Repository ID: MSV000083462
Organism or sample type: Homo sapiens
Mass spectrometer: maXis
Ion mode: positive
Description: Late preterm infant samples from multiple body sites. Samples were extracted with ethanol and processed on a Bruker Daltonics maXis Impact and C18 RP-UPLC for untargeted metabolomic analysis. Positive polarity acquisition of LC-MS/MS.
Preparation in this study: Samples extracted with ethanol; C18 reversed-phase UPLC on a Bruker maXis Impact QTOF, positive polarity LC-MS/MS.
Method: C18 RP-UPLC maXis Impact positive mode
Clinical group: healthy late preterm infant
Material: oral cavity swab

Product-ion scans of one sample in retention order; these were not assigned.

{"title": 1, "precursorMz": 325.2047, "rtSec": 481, "Mz": [184.210,186.225,325.205], "height": [197,934,1000]}

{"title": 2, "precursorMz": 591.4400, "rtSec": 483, "Mz": [89.063,133.089,333.285,393.364,411.370,412.376,429.391,589.441,591.448], "height": [20,41,22,20,338,114,24,1000,64]}

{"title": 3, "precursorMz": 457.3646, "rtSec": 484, "Mz": [149.064,161.135,175.151,193.160,403.348,421.356,422.358,423.365,437.351,438.353,439.365,440.372,455.362,457.361], "height": [68,41,61,67,49,358,110,30,120,52,136,50,666,1000]}

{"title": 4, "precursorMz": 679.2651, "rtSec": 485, "Mz": [337.112,338.115,339.118,365.144,366.147,367.150,677.499], "height": [500,97,25,1000,226,31,106]}

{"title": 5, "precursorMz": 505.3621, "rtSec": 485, "Mz": [101.058,502.386,503.351,503.393,505.360], "height": [29,129,38,66,1000]}

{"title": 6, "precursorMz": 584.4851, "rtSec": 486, "Mz": [85.103,87.048,89.062,90.066,133.089,177.116,221.141,267.164,337.108,371.236,395.208,531.247,567.462,582.407], "height": [269,140,982,151,1000,269,135,152,132,308,252,120,163,121]}

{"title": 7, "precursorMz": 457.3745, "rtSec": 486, "Mz": [109.106,133.104,135.120,147.120,149.063,161.136,163.151,173.134,175.148,187.153,421.357,422.357,439.361,455.363], "height": [121,143,219,137,289,167,132,135,142,103,780,321,160,1000]}

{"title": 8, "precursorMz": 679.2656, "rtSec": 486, "Mz": [337.112,338.115,365.144,366.146,367.149,677.500], "height": [473,96,1000,191,35,43]}

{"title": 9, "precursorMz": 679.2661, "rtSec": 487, "Mz": [337.111,338.115,365.143,366.145,367.148,677.489], "height": [476,98,1000,175,20,30]}

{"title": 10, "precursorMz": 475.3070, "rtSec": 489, "Mz": [139.004,147.119,173.136,251.051,252.056,307.115,308.117,363.178,364.180,365.184,419.246,443.354,472.342,473.338], "height": [43,69,50,1000,142,904,188,925,138,48,78,59,75,61]}

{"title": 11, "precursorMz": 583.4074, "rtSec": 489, "Mz": [105.034,117.093,163.077,175.134,195.105,267.163,270.330,337.111,447.299,464.223,580.902,581.317,581.399,583.406], "height": [18,47,18,25,15,27,15,21,16,14,29,17,24,1000]}

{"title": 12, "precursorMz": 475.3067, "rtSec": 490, "Mz": [89.026,145.088,147.120,251.051,252.052,307.116,308.119,337.108,363.179,364.182,419.243,472.386,473.335,473.384], "height": [30,29,68,898,115,1000,194,30,764,180,107,30,39,29]}

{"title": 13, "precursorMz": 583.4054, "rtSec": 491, "Mz": [117.093,133.088,255.155,267.161,337.110,389.257,447.301,563.391,580.403,581.324,581.370,581.427,583.407], "height": [30,14,13,26,24,14,16,18,14,15,14,17,1000]}

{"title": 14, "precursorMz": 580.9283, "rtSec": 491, "Mz": [117.093,157.106,267.165,270.317,331.216,337.111,389.258,447.308,505.345,563.398,578.385,579.365,579.415], "height": [1000,246,318,168,171,291,503,288,280,177,160,162,225]}

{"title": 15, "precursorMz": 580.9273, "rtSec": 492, "Mz": [105.036,117.095,175.139,180.993,186.128,233.181,235.008,263.002,267.161,313.206,337.115,365.149,447.306,563.382], "height": [469,1000,854,601,385,437,385,540,540,451,446,380,437,413]}

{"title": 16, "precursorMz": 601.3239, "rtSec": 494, "Mz": [177.032,179.071,259.039,315.103,316.106,443.189,471.185,499.254,501.269,527.249,528.254,545.259,546.261,601.324], "height": [28,108,150,376,45,26,86,92,42,143,38,154,40,1000]}

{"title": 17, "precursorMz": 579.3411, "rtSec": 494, "Mz": [152.997,162.982,180.993,199.004,216.994,219.009,235.004,237.057,244.989,263.000,264.003,319.064,393.139,449.204], "height": [70,78,464,85,77,78,330,77,194,1000,104,166,64,76]}

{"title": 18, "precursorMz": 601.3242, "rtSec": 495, "Mz": [177.032,179.071,259.039,315.103,316.105,443.189,471.186,499.253,501.267,527.249,528.252,545.260,546.263,601.324], "height": [33,145,173,405,50,39,98,123,48,182,41,169,41,1000]}

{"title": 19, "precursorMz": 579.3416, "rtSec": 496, "Mz": [152.998,162.982,180.993,199.004,216.993,219.009,235.005,237.056,244.989,263.000,264.004,319.064,393.140,449.202], "height": [75,79,499,108,83,93,365,86,211,1000,99,149,46,65]}

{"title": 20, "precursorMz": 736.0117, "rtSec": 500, "Mz": [85.103,89.062,133.088,144.080,166.094,177.116,184.075,188.109,221.143,333.197,395.242,556.471,732.461,733.460], "height": [216,716,1000,451,463,849,472,296,204,181,334,278,269,207]}

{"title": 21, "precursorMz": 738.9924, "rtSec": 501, "Mz": [89.063,133.089,144.079,166.093,177.114,188.107,333.193,337.113,365.144,395.247,399.219,735.536,736.542,738.993], "height": [88,122,76,86,48,85,52,80,68,58,66,645,611,1000]}

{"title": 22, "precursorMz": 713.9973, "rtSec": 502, "Mz": [89.063,133.088,144.079,166.094,177.114,337.107,377.218,399.222,710.477,711.477], "height": [787,1000,527,738,592,417,511,324,353,618]}

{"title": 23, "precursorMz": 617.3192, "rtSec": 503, "Mz": [179.072,269.141,315.101,331.959,389.179,393.980,455.995,475.998,477.998,540.016,558.026,614.436,615.443,617.319], "height": [124,159,338,104,110,141,133,165,272,844,344,103,166,1000]}

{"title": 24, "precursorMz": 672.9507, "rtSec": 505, "Mz": [89.062,133.087,144.080,166.095,177.115,188.106,331.180,333.194,337.110,366.146,377.218,669.429,671.424,672.951], "height": [34,87,37,35,57,20,25,22,41,21,38,23,35,1000]}

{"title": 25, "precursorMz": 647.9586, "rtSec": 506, "Mz": [89.061,133.088,144.080,177.117,337.110,338.114], "height": [54,69,22,29,1000,137]}

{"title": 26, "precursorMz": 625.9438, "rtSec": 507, "Mz": [89.062,133.088,144.079,177.115,393.976,477.999,479.000,540.017,541.018,558.022,559.033,622.041,623.044,624.047], "height": [33,71,35,40,25,30,34,66,105,21,34,290,1000,155]}

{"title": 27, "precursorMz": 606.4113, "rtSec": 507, "Mz": [89.062,117.094,133.088,144.079,166.093,177.116,188.105,261.114,333.192,365.145,377.219,603.454,604.460,606.409], "height": [42,21,58,52,39,60,23,21,30,27,23,152,64,1000]}

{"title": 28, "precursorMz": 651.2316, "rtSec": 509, "Mz": [309.284,337.110,338.114,339.118], "height": [121,1000,216,21]}

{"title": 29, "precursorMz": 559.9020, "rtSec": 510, "Mz": [85.102,89.062,133.088,144.077,166.094,177.116,188.102,207.140,221.143,333.196,337.106,377.218,421.243,471.333], "height": [94,550,1000,229,242,624,215,136,118,173,158,256,161,137]}

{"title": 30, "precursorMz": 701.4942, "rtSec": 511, "Mz": [133.089,184.075,309.285,310.282,339.300,365.137,699.477,699.514,701.495], "height": [41,101,56,50,69,110,72,78,1000]}
